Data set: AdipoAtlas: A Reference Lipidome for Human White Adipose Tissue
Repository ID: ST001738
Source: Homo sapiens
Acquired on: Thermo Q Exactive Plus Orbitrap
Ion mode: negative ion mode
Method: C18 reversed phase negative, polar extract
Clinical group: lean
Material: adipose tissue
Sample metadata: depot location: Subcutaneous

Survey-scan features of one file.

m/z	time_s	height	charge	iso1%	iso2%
176.962	41	6.6e4	-	-	-
474.834	41	5.1e4	-	-	-
226.966	42	6.8e4	-	-	-
330.662	42	6.4e4	-	-	-
198.803	42	4.9e4	-	-	-
378.845	42	4.0e4	-	-	-
189.858	43	6.0e4	-	-	-
456.861	43	1.3e5	-	-	-
238.757	43	4.5e4	-	-	-
176.979	43	4.2e4	-	-	-
187.874	44	8.5e4	-	-	-
332.860	45	4.3e4	-	-	-
127.870	45	1.8e5	-	-	-
372.901	46	4.5e4	-	-	-
215.868	46	6.2e5	1	3	64
125.873	46	2.7e5	-	-	-
371.901	46	6.7e4	-	-	-
122.894	46	5.7e4	-	-	-
222.985	46	5.4e4	-	-	-
288.937	46	5.4e4	-	-	-
191.946	46	5.1e4	-	-	-
359.871	46	4.7e4	-	-	-
189.871	47	6.4e4	-	-	-
116.928	47	7.9e5	-	-	-
115.921	47	2.9e5	-	-	-
219.862	47	7.5e4	-	-	-
213.873	47	4.6e4	-	-	-
158.978	48	3.2e5	1	14	14
304.914	48	1.2e5	-	-	-
524.849	48	6.1e4	-	-	-
164.927	49	9.8e4	-	-	-
322.887	50	5.6e4	-	-	-
112.986	51	8.3e5	-	-	-
256.955	51	4.8e5	-	-	-
242.943	51	3.3e5	1	5	-
239.903	51	2.2e5	-	-	-
229.874	51	2.1e5	-	-	-
228.960	51	2.0e5	-	-	-
210.950	51	9.9e4	-	-	-
285.909	51	8.3e4	-	-	-
275.880	51	7.1e4	-	-	-
231.871	51	7.1e4	-	-	-
240.911	51	5.5e4	-	-	-
288.927	51	5.2e4	-	-	-
154.947	51	4.0e4	-	-	-
172.958	52	2.5e5	-	-	-
219.845	52	1.0e5	-	-	-
232.925	52	6.8e4	-	-	-
221.842	52	6.5e4	-	-	-
265.851	52	5.2e4	-	-	-
218.963	52	5.0e4	-	-	-
272.883	52	4.7e4	-	-	-
326.903	52	3.7e5	-	-	-
310.931	52	2.0e5	-	-	-
378.918	52	1.9e5	-	-	-
365.888	52	6.8e4	-	-	-
167.837	52	5.3e4	-	-	-
254.917	52	4.3e4	-	-	-
384.862	53	2.4e5	-	-	-
205.840	53	2.1e5	-	-	-
316.874	53	1.4e5	-	-	-
446.906	53	1.2e5	-	-	-
514.893	53	9.7e4	-	-	-
598.853	53	8.8e4	-	-	-
530.866	53	8.5e4	-	-	-
582.881	53	8.1e4	-	-	-
209.834	53	7.8e4	-	-	-
386.858	53	7.3e4	-	-	-
666.841	53	6.4e4	-	-	-
588.824	53	6.1e4	-	-	-
248.887	53	5.8e4	-	-	-
368.890	53	5.1e4	-	-	-
318.871	53	4.7e4	-	-	-
520.837	53	4.7e4	-	-	-
650.868	53	4.6e4	-	-	-
374.833	53	4.1e4	-	-	-
656.812	53	4.1e4	-	-	-
160.842	53	6.2e5	-	-	-
162.839	53	5.9e5	-	-	-
126.881	53	3.6e5	-	-	-
170.871	53	3.5e5	-	-	-
172.868	53	2.4e5	-	-	-
207.837	53	2.0e5	-	-	-
164.836	53	1.9e5	-	-	-
158.847	53	4.6e4	-	-	-
174.865	53	4.2e4	-	-	-
128.878	54	2.2e5	-	-	-
114.990	54	8.8e4	-	-	-
136.863	54	9.6e5	-	-	-
138.860	54	1.7e5	-	-	-
180.812	55	1.9e5	-	-	-
167.871	55	6.9e4	-	-	-
163.897	55	1.4e5	-	-	-
773.802	55	5.5e4	-	-	-
178.815	56	9.1e5	-	-	-
136.862	56	3.0e5	-	-	-
134.895	56	1.5e5	-	-	-
165.894	56	7.7e4	-	-	-
248.952	56	7.5e4	-	-	-
762.773	56	6.8e4	-	-	-
101.934	56	8.0e4	-	-	-
316.937	56	7.9e4	-	-	-
977.763	56	5.5e4	-	-	-
174.926	56	4.1e4	-	-	-
119.907	57	1.3e5	-	-	-
182.810	57	1.1e5	-	-	-
910.774	57	8.7e4	-	-	-
138.875	57	8.6e4	-	-	-
1044.751	57	7.2e4	-	-	-
339.152	57	6.5e4	-	-	-
136.892	57	5.3e4	-	-	-
709.829	57	4.6e4	-	-	-
788.845	57	4.4e4	-	-	-
230.900	57	8.0e5	-	-	-
115.921	57	7.3e5	-	-	-
714.844	57	6.8e5	1	18	33
492.821	57	2.5e5	-	-	-
148.904	57	2.4e5	-	-	-
356.846	57	2.2e5	-	-	-
560.808	57	2.1e5	-	-	-
218.874	57	1.9e5	-	-	-
368.872	57	1.4e5	-	-	-
774.799	57	1.4e5	-	-	-
224.951	57	1.4e5	-	-	-
278.829	57	1.2e5	-	-	-
162.912	57	1.2e5	-	-	-
290.856	57	1.2e5	-	-	-
884.812	57	1.2e5	1	46	-
595.859	57	1.1e5	-	-	-
764.770	57	9.2e4	-	-	-
136.877	57	8.9e4	-	-	-
152.884	57	8.4e4	-	-	-
110.976	57	8.2e4	-	-	-
232.856	57	7.6e4	-	-	-
283.021	57	7.4e4	-	-	-
449.855	57	6.9e4	-	-	-
346.817	57	6.9e4	-	-	-
101.981	57	6.6e4	-	-	-
616.770	57	6.3e4	-	-	-
102.958	57	6.1e4	-	-	-
280.827	57	5.5e4	-	-	-
315.877	57	5.4e4	-	-	-
710.827	57	5.3e4	-	-	-
845.803	57	5.2e4	-	-	-
257.919	57	5.2e4	-	-	-
461.881	57	5.1e4	-	-	-
880.796	57	5.1e4	-	-	-
550.779	57	5.0e4	-	-	-
618.767	57	4.9e4	-	-	-
179.056	57	4.8e4	-	-	-
207.073	57	4.5e4	-	-	-
446.895	57	4.4e4	-	-	-
548.782	57	4.1e4	-	-	-
646.856	58	1.2e6	-	-	-
500.853	58	9.8e5	1	9	64
155.874	58	8.8e5	-	-	-
568.840	58	8.1e5	-	-	-
119.947	58	6.9e5	-	-	-
176.817	58	6.8e5	-	-	-
636.827	58	5.7e5	-	-	-
570.837	58	5.4e5	-	-	-
286.861	58	4.7e5	-	-	-
704.815	58	4.5e5	1	14	51
197.963	58	4.3e5	-	-	-
288.858	58	4.1e5	-	-	-
782.831	58	4.1e5	-	-	-
401.925	58	4.0e5	-	-	-
126.905	58	3.7e5	-	-	-
648.853	58	3.5e5	-	-	-
638.824	58	3.5e5	-	-	-
490.824	58	3.1e5	-	-	-
323.909	58	2.8e5	-	-	-
157.872	58	2.8e5	-	-	-
772.802	58	2.7e5	-	-	-
146.906	58	2.7e5	-	-	-
224.803	58	2.6e5	-	-	-
424.833	58	2.5e5	-	-	-
146.966	58	2.4e5	-	-	-
121.944	58	2.4e5	-	-	-
422.836	58	2.4e5	-	-	-
354.849	58	2.3e5	-	-	-
537.900	58	2.3e5	-	-	-
558.811	58	2.1e5	-	-	-
628.796	58	1.9e5	-	-	-
220.871	58	1.9e5	-	-	-
626.799	58	1.8e5	-	-	-
157.871	58	1.8e5	-	-	-
605.888	58	1.7e5	-	-	-
840.790	58	1.6e5	1	45	71
160.915	58	1.5e5	-	-	-
220.907	58	1.4e5	-	-	-
436.859	58	1.4e5	-	-	-
784.828	58	1.4e5	-	-	-
232.897	58	1.3e5	-	-	-
383.192	58	1.2e5	-	-	-
157.963	58	1.2e5	-	-	-
140.968	58	1.2e5	-	-	-
255.922	58	1.2e5	-	-	-
694.786	58	1.1e5	-	-	-
325.906	58	1.1e5	-	-	-
